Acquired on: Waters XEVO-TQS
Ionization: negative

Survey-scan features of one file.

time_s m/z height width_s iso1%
565 260.088 1.0e7 12 -
565 332.634 9.8e6 10 -
565 330.713 9.6e6 10 -
565 330.521 9.5e6 8 -
565 334.811 9.1e6 12 -
565 330.201 9.0e6 12 -
565 330.841 9.0e6 12 -
565 162.050 8.9e6 8 -
565 161.538 8.6e6 8 -
565 259.895 8.3e6 8 -
565 160.257 8.2e6 10 -
565 330.905 8.0e6 8 -
565 330.265 7.9e6 8 -
565 237.228 6.8e6 18 -
565 334.427 6.7e6 16 -
565 334.875 6.6e6 8 -
565 331.097 5.8e6 10 -
567 238.893 5.5e6 12 -
567 238.829 5.3e6 18 -
567 135.410 5.3e6 10 -
567 213.407 4.2e6 10 -
569 61.763 9.1e6 22 -
569 238.573 4.5e6 16 -
571 204.058 1.0e7 6 -
571 205.659 9.8e6 10 -
571 205.915 9.0e6 10 -
571 205.979 8.9e6 12 -
571 205.787 7.9e6 12 -
571 203.930 7.9e6 8 -
571 205.723 7.7e6 12 -
571 206.043 7.5e6 10 -
571 205.851 7.4e6 10 -
571 205.595 7.3e6 14 -
571 206.107 7.1e6 12 -
571 204.122 6.6e6 8 -
571 203.994 6.4e6 16 -
571 204.186 6.4e6 8 -
571 62.275 6.0e6 18 -
571 203.610 5.5e6 12 -
571 205.403 5.3e6 16 -
571 294.921 4.3e6 16 -
571 204.250 3.8e6 12 -
571 240.942 3.1e6 12 -
571 207.580 3.1e6 12 -
571 187.409 3.0e6 12 -
571 296.713 3.0e6 12 -
571 123.819 2.8e6 10 -
571 124.011 2.6e6 22 -
571 123.883 2.5e6 14 -
571 206.299 2.4e6 20 -
571 296.777 2.3e6 16 -
573 205.531 8.7e6 10 -
573 205.467 7.7e6 10 -
573 296.649 3.3e6 12 -
573 188.177 2.6e6 14 -
573 187.601 2.6e6 10 -
575 208.028 3.3e6 14 -
575 208.092 3.3e6 18 -
575 224.101 3.2e6 14 -
575 292.680 3.1e6 14 -
575 207.964 3.1e6 12 -
575 114.662 1.7e6 20 -
577 60.610 5.0e6 24 -
577 207.516 3.1e6 14 -
577 330.649 1.9e6 8 -
587 60.994 5.5e6 29 -
587 97.307 1.3e6 8 -
591 61.122 5.4e6 27 -
